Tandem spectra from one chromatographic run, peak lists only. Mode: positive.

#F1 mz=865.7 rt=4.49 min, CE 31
(542.3, 11),
(579.2, 3),
(608.6, 3),
(665.2, 3),
(707.2, 16),
(708.2, 3),
(748.1, 3),
(754.1, 17),
(784.0, 6),
(797.8, 7),
(821.1, 6),
(821.9, 100),
(823.3, 4),
(841.6, 6)

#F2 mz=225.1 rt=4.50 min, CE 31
(119.1, 7),
(133.1, 100),
(134.2, 9),
(161.1, 42),
(162.1, 4),
(165.1, 10),
(174.1, 21),
(175.2, 2),
(177.1, 2),
(179.2, 3),
(189.1, 6),
(192.1, 3),
(207.1, 53),
(208.1, 6)

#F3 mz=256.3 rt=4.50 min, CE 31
(130.2, 26),
(209.1, 21),
(210.2, 31),
(211.1, 52),
(213.1, 41),
(223.1, 24),
(224.1, 23),
(225.0, 33),
(227.0, 56),
(229.1, 22),
(237.1, 100),
(238.2, 67),
(239.1, 50),
(256.2, 22)

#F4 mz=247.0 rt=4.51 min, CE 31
(156.2, 10),
(159.2, 7),
(200.1, 24),
(201.1, 32),
(202.9, 33),
(205.1, 7),
(213.9, 11),
(215.0, 39),
(219.1, 18),
(228.3, 37),
(229.2, 100),
(230.0, 18),
(231.0, 8),
(232.8, 9)

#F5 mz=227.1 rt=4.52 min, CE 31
(120.1, 5),
(133.1, 83),
(134.1, 100),
(135.1, 7),
(161.2, 29),
(162.1, 49),
(166.1, 12),
(167.1, 5),
(174.1, 12),
(175.1, 27),
(190.1, 8),
(195.2, 7),
(208.0, 69),
(209.1, 81)

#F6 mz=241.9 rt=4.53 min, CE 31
(225.1, 100)

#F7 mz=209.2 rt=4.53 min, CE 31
(133.1, 12),
(134.1, 100),
(135.1, 24)

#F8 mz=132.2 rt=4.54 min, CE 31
(86.2, 100)

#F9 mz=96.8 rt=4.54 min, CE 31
(55.1, 100),
(66.9, 8),
(68.1, 6),
(69.1, 79),
(79.1, 57)

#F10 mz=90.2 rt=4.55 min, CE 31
(57.0, 4),
(58.2, 4),
(59.2, 2),
(60.1, 2),
(61.4, 37),
(62.1, 40),
(72.1, 100),
(73.1, 7),
(90.1, 2)

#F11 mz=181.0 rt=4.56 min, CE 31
(132.1, 4),
(133.1, 69),
(134.2, 100),
(135.1, 23),
(138.1, 2),
(139.2, 1),
(148.9, 34),
(152.1, 1),
(153.1, 1),
(161.0, 2),
(162.0, 5),
(163.1, 8),
(164.2, 1)

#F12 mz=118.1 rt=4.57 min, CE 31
(72.2, 100),
(100.0, 1)

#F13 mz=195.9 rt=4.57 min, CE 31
(133.2, 2),
(137.2, 2),
(149.1, 2),
(151.1, 14),
(152.2, 2),
(154.1, 2),
(163.3, 18),
(164.0, 100),
(167.2, 4),
(168.1, 2),
(177.1, 7),
(178.1, 8),
(179.1, 3),
(181.7, 2)

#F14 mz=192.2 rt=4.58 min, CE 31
(100.2, 2),
(119.1, 100),
(120.1, 8),
(175.1, 1)

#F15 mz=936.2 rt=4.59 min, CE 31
(564.8, 31),
(570.2, 22),
(821.3, 38),
(851.2, 40),
(861.5, 24),
(865.4, 50),
(889.0, 36),
(899.9, 26),
(905.9, 24),
(917.4, 100),
(918.4, 68),
(919.1, 80),
(919.8, 37),
(923.7, 50)

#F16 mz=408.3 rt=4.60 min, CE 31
(173.1, 26),
(253.1, 7),
(271.1, 5),
(288.2, 16),
(289.3, 7),
(306.2, 43),
(307.3, 8),
(316.2, 17),
(317.3, 4),
(334.2, 11),
(345.3, 8),
(362.3, 100),
(363.3, 27),
(390.3, 3)

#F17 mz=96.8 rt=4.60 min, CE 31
(53.0, 2),
(55.1, 96),
(57.4, 1),
(67.1, 1),
(69.1, 100),
(79.1, 74),
(97.1, 1)

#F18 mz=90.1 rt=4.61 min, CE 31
(57.2, 4),
(58.2, 7),
(61.0, 21),
(61.9, 66),
(69.3, 1),
(72.1, 100),
(73.1, 4),
(90.1, 2)

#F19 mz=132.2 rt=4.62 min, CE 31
(86.1, 100)

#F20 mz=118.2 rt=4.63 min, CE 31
(72.1, 100)

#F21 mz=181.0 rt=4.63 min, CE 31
(132.2, 4),
(133.2, 66),
(134.1, 100),
(135.1, 21),
(149.0, 16),
(160.9, 2),
(162.0, 4),
(163.0, 6)

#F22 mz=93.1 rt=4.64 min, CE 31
(61.3, 100),
(65.2, 28),
(72.1, 8),
(75.2, 57)

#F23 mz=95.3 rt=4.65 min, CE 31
(63.1, 19),
(67.1, 100),
(68.3, 23),
(77.2, 31),
(79.6, 18)

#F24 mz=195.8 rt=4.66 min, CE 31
(89.1, 2),
(133.1, 2),
(135.1, 2),
(139.2, 2),
(149.1, 3),
(150.2, 2),
(151.2, 9),
(154.2, 3),
(163.0, 14),
(164.0, 100),
(167.2, 2),
(177.2, 9),
(178.1, 7),
(181.6, 2)

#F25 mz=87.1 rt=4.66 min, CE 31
(55.1, 3),
(57.1, 2),
(69.1, 100)

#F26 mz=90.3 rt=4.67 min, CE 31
(58.1, 1),
(59.2, 3),
(60.6, 6),
(61.5, 24),
(62.1, 48),
(72.0, 100),
(73.0, 6),
(90.2, 3)

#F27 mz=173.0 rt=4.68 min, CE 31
(57.2, 1),
(100.1, 1),
(117.2, 2),
(130.2, 15),
(141.0, 100),
(155.1, 2),
(156.2, 5),
(158.9, 1)

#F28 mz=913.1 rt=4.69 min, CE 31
(693.9, 13),
(756.4, 20),
(781.4, 24),
(804.5, 16),
(839.2, 13),
(851.0, 26),
(874.7, 14),
(878.3, 15),
(883.2, 15),
(889.6, 20),
(893.6, 28),
(894.5, 67),
(895.6, 100),
(896.6, 14)

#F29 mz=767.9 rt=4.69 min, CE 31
(366.3, 18),
(467.4, 20),
(538.7, 20),
(635.4, 20),
(652.5, 37),
(662.6, 22),
(723.6, 27),
(732.1, 18),
(733.7, 37),
(748.6, 67),
(749.5, 73),
(750.5, 100),
(753.2, 60),
(763.7, 19)

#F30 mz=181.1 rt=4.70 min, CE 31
(121.2, 1),
(132.3, 5),
(133.2, 63),
(134.1, 100),
(135.1, 25),
(136.1, 2),
(149.0, 17),
(152.1, 1),
(153.2, 1),
(161.1, 3),
(162.1, 3),
(163.1, 6)

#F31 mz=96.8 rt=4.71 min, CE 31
(55.2, 96),
(67.2, 1),
(69.1, 100),
(79.1, 56),
(82.2, 2)

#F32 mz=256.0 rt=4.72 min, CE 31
(237.2, 1),
(239.1, 100)

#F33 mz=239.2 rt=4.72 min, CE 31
(133.2, 21),
(134.3, 1),
(135.2, 2),
(147.2, 100),
(148.2, 7),
(165.1, 2),
(173.2, 1),
(175.2, 92),
(176.2, 8),
(179.1, 2),
(188.2, 5),
(206.1, 2),
(221.1, 18),
(222.2, 2)

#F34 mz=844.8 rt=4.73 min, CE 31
(554.4, 37),
(680.5, 36),
(735.3, 32),
(781.9, 53),
(797.6, 31),
(808.9, 53),
(809.7, 29),
(824.9, 98),
(826.2, 100),
(826.8, 55),
(827.5, 67),
(831.2, 40),
(833.1, 38),
(834.9, 42)

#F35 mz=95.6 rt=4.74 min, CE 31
(63.2, 23),
(67.1, 100)

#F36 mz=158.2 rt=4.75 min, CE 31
(57.1, 3),
(74.1, 1),
(102.1, 100),
(103.1, 5),
(116.1, 6),
(158.2, 2)

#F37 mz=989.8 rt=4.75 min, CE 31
(505.1, 30),
(610.4, 25),
(641.4, 25),
(699.2, 23),
(767.8, 39),
(772.0, 22),
(899.5, 33),
(902.4, 21),
(943.2, 41),
(960.5, 21),
(970.0, 48),
(970.7, 62),
(971.6, 100),
(973.7, 23)

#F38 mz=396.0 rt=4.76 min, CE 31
(153.0, 100),
(212.1, 65),
(264.4, 33),
(265.0, 44),
(273.1, 20),
(350.1, 62),
(351.1, 23),
(363.2, 33),
(364.2, 20),
(367.0, 50),
(377.0, 35),
(378.0, 43),
(379.3, 24),
(387.7, 19)

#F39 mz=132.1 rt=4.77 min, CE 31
(86.2, 100)

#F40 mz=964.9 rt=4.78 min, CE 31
(550.9, 54),
(597.2, 42),
(804.9, 62),
(864.2, 59),
(868.4, 53),
(882.6, 64),
(913.5, 64),
(918.5, 79),
(919.5, 72),
(937.4, 62),
(945.9, 89),
(946.7, 100),
(947.5, 41),
(948.5, 45)

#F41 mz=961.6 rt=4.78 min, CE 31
(770.2, 47),
(799.0, 52),
(804.6, 75),
(832.8, 56),
(837.1, 90),
(870.3, 44),
(909.1, 89),
(917.8, 45),
(924.5, 61),
(927.9, 45),
(934.5, 100),
(939.0, 67),
(942.6, 53),
(943.3, 79)

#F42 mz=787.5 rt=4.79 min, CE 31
(615.0, 40),
(628.0, 46),
(644.1, 27),
(648.3, 63),
(747.4, 29),
(752.8, 83),
(762.0, 50),
(766.5, 53),
(768.7, 58),
(769.4, 100),
(770.3, 91),
(771.4, 50),
(776.3, 31),
(778.4, 34)

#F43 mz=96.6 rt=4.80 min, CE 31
(55.1, 100),
(67.1, 6),
(69.2, 92),
(79.1, 59)

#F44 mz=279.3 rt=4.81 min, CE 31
(149.1, 1),
(201.1, 100),
(202.1, 11),
(204.9, 2),
(219.1, 3),
(279.1, 7)

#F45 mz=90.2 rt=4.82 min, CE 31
(58.2, 3),
(59.0, 3),
(60.7, 13),
(61.9, 84),
(62.5, 3),
(72.0, 100),
(73.1, 9),
(90.2, 4)

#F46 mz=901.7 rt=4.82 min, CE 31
(604.1, 26),
(739.0, 36),
(780.5, 30),
(823.8, 30),
(832.2, 34),
(857.1, 30),
(867.6, 27),
(873.4, 37),
(877.8, 42),
(882.4, 100),
(883.4, 82),
(884.5, 39),
(885.3, 40),
(891.7, 52)

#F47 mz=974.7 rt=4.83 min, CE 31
(758.8, 54),
(809.6, 24),
(837.9, 44),
(846.6, 22),
(857.7, 30),
(881.9, 28),
(928.5, 28),
(939.0, 23),
(953.9, 91),
(955.3, 100),
(956.5, 99),
(957.6, 37),
(959.7, 25),
(965.6, 29)

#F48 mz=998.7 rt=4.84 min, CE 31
(829.8, 55),
(875.9, 23),
(923.3, 27),
(961.6, 35),
(962.9, 48),
(969.6, 44),
(970.6, 100),
(979.4, 44),
(980.6, 74),
(981.5, 40),
(983.1, 30),
(985.0, 23),
(989.6, 32),
(990.7, 23)

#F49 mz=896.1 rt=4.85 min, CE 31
(614.5, 25),
(651.4, 15),
(653.5, 16),
(731.5, 18),
(809.7, 19),
(833.2, 14),
(860.5, 43),
(865.1, 100),
(866.2, 18),
(872.2, 26),
(876.4, 14),
(877.4, 37),
(878.4, 50),
(879.6, 16)

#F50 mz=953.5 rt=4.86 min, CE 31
(740.0, 30),
(866.0, 42),
(886.5, 31),
(889.0, 43),
(894.8, 44),
(903.1, 53),
(906.6, 30),
(907.4, 27),
(909.8, 33),
(921.1, 71),
(934.7, 100),
(935.6, 89),
(936.6, 31),
(937.9, 32)

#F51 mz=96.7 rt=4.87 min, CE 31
(55.1, 49),
(59.3, 4),
(69.1, 100),
(79.1, 67)

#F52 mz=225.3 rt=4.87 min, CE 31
(83.1, 3),
(100.1, 100),
(101.2, 4),
(143.2, 6),
(207.1, 1)

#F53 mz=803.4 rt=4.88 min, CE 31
(576.4, 22),
(735.5, 19),
(741.7, 18),
(761.3, 19),
(770.0, 100),
(776.7, 57),
(779.7, 40),
(781.3, 62),
(782.9, 64),
(784.2, 49),
(785.2, 66),
(786.6, 18),
(790.0, 19),
(792.7, 84)

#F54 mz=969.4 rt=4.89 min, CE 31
(864.2, 100),
(865.3, 34),
(917.5, 23),
(927.8, 68),
(929.4, 29),
(931.1, 26),
(934.8, 23),
(935.8, 46),
(940.1, 31),
(945.2, 48),
(946.0, 22),
(947.9, 28),
(954.0, 73),
(954.9, 52)

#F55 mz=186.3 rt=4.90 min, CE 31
(57.1, 50),
(71.0, 70),
(85.1, 45),
(110.0, 100),
(111.1, 14),
(139.2, 17),
(140.1, 23),
(149.1, 17),
(153.1, 26),
(154.0, 20),
(157.1, 17),
(167.1, 100),
(168.1, 31),
(169.0, 56)

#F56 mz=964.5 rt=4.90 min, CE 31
(807.3, 24),
(832.2, 25),
(838.5, 33),
(856.2, 31),
(921.1, 71),
(924.4, 56),
(935.2, 46),
(938.7, 40),
(939.4, 30),
(943.8, 73),
(945.4, 33),
(946.4, 28),
(948.2, 86),
(951.2, 100)

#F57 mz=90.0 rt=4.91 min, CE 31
(57.2, 5),
(58.2, 5),
(60.5, 6),
(61.4, 16),
(62.1, 37),
(72.0, 100),
(73.1, 3),
(74.1, 2),
(90.2, 1)

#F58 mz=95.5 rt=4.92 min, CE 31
(67.1, 100),
(68.2, 29),
(69.2, 10),
(77.3, 11)

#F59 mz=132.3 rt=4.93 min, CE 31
(86.1, 100)

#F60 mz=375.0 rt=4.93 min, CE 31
(300.2, 1),
(328.3, 2),
(342.0, 100),
(343.0, 24),
(356.5, 2),
(357.3, 1),
(359.7, 49),
(360.8, 9),
(375.2, 1)

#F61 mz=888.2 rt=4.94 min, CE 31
(636.8, 19),
(686.4, 19),
(808.3, 14),
(816.2, 15),
(833.1, 78),
(846.4, 52),
(850.6, 15),
(860.5, 47),
(864.2, 17),
(870.7, 26),
(871.8, 17),
(874.7, 100),
(875.9, 21),
(877.0, 16)

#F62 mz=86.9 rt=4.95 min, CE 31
(55.2, 15),
(57.1, 4),
(59.0, 3),
(69.1, 100)

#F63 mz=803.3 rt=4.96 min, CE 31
(675.6, 22),
(729.4, 29),
(731.6, 22),
(735.2, 32),
(741.8, 22),
(745.9, 21),
(750.2, 44),
(757.4, 33),
(770.4, 20),
(771.5, 26),
(777.3, 72),
(783.8, 24),
(784.8, 20),
(788.3, 100)

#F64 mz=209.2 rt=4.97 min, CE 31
(107.1, 1),
(123.1, 1),
(125.1, 1),
(167.1, 2),
(179.2, 1),
(194.2, 100),
(195.1, 13),
(209.2, 60)

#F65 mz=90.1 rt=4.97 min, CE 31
(57.2, 2),
(58.2, 5),
(59.0, 2),
(61.4, 29),
(62.2, 37),
(72.1, 100),
(73.0, 5),
(90.1, 1)

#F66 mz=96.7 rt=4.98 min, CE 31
(55.2, 60),
(68.2, 10),
(69.2, 100),
(79.1, 45)

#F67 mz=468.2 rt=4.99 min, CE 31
(343.0, 40),
(383.3, 37),
(393.3, 66),
(406.0, 43),
(407.3, 82),
(421.1, 49),
(422.8, 40),
(423.5, 48),
(424.4, 44),
(435.1, 64),
(439.0, 79),
(449.0, 100),
(449.9, 79),
(452.2, 46)

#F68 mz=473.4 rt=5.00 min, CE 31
(256.8, 34),
(329.2, 32),
(383.3, 29),
(387.6, 42),
(416.5, 100),
(417.3, 42),
(428.0, 73),
(440.1, 29),
(440.9, 43),
(442.2, 38),
(448.3, 40),
(454.6, 90),
(455.3, 59),
(473.4, 30)

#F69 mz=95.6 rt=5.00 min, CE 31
(63.0, 43),
(67.1, 100),
(68.2, 14),
(80.8, 12)

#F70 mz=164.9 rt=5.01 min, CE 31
(132.0, 9),
(133.0, 100),
(134.0, 2),
(150.8, 1)

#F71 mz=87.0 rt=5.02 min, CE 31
(55.1, 39),
(57.1, 5),
(59.1, 2),
(69.1, 100)

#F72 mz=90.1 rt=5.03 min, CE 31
(57.1, 3),
(58.2, 8),
(60.4, 6),
(61.4, 30),
(62.2, 40),
(72.0, 100),
(73.1, 5),
(90.3, 1)

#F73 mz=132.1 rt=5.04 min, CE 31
(86.2, 100),
(89.0, 2)

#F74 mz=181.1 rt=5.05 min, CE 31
(116.1, 1),
(121.2, 1),
(125.1, 1),
(132.1, 4),
(133.1, 60),
(134.1, 100),
(135.1, 23),
(136.1, 2),
(149.1, 3),
(153.1, 1),
(161.0, 2),
(162.0, 5),
(163.1, 6)

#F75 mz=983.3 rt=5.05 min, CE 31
(548.5, 32),
(775.4, 30),
(835.4, 24),
(881.3, 34),
(907.4, 24),
(923.5, 44),
(936.4, 45),
(939.1, 100),
(945.2, 29),
(947.0, 32),
(949.6, 80),
(950.6, 34),
(961.1, 27),
(963.6, 41)

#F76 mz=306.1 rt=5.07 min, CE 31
(144.4, 1),
(145.1, 7),
(216.7, 7),
(288.9, 100)

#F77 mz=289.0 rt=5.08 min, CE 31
(100.2, 3),
(118.2, 11),
(144.1, 10),
(145.1, 6),
(226.0, 3),
(242.1, 3),
(243.2, 6),
(245.1, 4),
(253.3, 2),
(257.0, 4),
(258.2, 2),
(261.1, 4),
(270.2, 100),
(271.2, 28)

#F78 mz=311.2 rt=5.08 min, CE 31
(254.9, 8),
(262.1, 6),
(265.1, 9),
(266.3, 5),
(267.0, 7),
(275.4, 7),
(278.4, 6),
(279.4, 5),
(283.0, 11),
(292.0, 5),
(293.2, 28),
(294.5, 7),
(301.1, 6),
(311.2, 100)

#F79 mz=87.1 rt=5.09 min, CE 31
(55.1, 100),
(57.2, 9),
(59.1, 1),
(69.2, 76)

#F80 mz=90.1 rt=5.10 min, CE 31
(57.0, 2),
(58.1, 5),
(60.0, 3),
(61.1, 15),
(62.0, 65),
(72.1, 100),
(73.1, 7),
(90.2, 3)

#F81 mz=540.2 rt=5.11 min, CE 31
(365.0, 40),
(385.3, 32),
(411.1, 29),
(453.2, 46),
(477.7, 31),
(479.1, 34),
(494.0, 55),
(507.0, 100),
(508.4, 80),
(509.4, 49),
(521.3, 55),
(522.3, 46),
(523.4, 29),
(527.6, 50)

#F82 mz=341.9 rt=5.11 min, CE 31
(295.2, 1),
(297.2, 1),
(309.1, 3),
(310.2, 2),
(323.2, 2),
(325.0, 100)

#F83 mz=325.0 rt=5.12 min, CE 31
(233.1, 14),
(251.1, 4),
(279.0, 100),
(293.1, 2),
(296.9, 1),
(306.3, 1),
(307.2, 1),
(308.3, 2)

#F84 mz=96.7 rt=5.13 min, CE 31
(55.1, 100),
(65.0, 6),
(68.2, 9),
(69.2, 69),
(79.2, 37)

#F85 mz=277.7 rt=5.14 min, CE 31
(201.2, 36),
(219.1, 25),
(221.1, 22),
(231.1, 27),
(234.3, 17),
(235.2, 53),
(241.3, 18),
(244.9, 100),
(246.0, 26),
(247.0, 14),
(249.1, 23),
(259.2, 77),
(260.0, 48),
(261.0, 15)

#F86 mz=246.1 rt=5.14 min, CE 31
(156.2, 10),
(175.2, 8),
(199.1, 23),
(200.0, 21),
(201.0, 20),
(203.1, 18),
(213.1, 31),
(214.1, 22),
(215.0, 25),
(217.1, 14),
(227.0, 41),
(228.2, 53),
(229.2, 100),
(237.6, 22)

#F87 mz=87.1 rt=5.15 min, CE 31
(55.1, 100),
(57.1, 8),
(59.1, 2),
(69.1, 66),
(87.2, 3)

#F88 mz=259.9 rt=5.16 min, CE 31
(149.1, 8),
(167.1, 37),
(175.2, 8),
(185.1, 100),
(186.1, 18),
(204.1, 60),
(213.1, 10),
(215.1, 13),
(227.0, 37),
(228.0, 10),
(231.1, 8),
(241.1, 62),
(242.1, 12),
(243.2, 8)

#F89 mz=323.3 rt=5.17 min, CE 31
(100.1, 32),
(113.2, 10),
(221.3, 10),
(244.2, 6),
(258.3, 7),
(261.2, 8),
(262.3, 8),
(280.3, 7),
(286.3, 8),
(287.3, 21),
(288.4, 19),
(304.2, 6),
(305.3, 35),
(306.3, 100)

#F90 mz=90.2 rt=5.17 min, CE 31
(58.2, 5),
(60.5, 7),
(61.6, 43),
(62.2, 39),
(72.0, 100),
(73.1, 5),
(90.1, 4)

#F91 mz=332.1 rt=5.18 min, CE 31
(297.1, 100),
(299.0, 1),
(313.2, 2),
(314.3, 1),
(315.1, 3)

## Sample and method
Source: Rattus norvegicus
Instrument: Thermo Q Exactive Orbitrap
Study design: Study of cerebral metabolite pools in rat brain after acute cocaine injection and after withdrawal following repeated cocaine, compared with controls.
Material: brain tissue
Method: positive mode, reversed phase C18-PFP
This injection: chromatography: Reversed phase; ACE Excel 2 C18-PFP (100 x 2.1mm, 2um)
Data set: Cocaine administration and withdrawal
Accession: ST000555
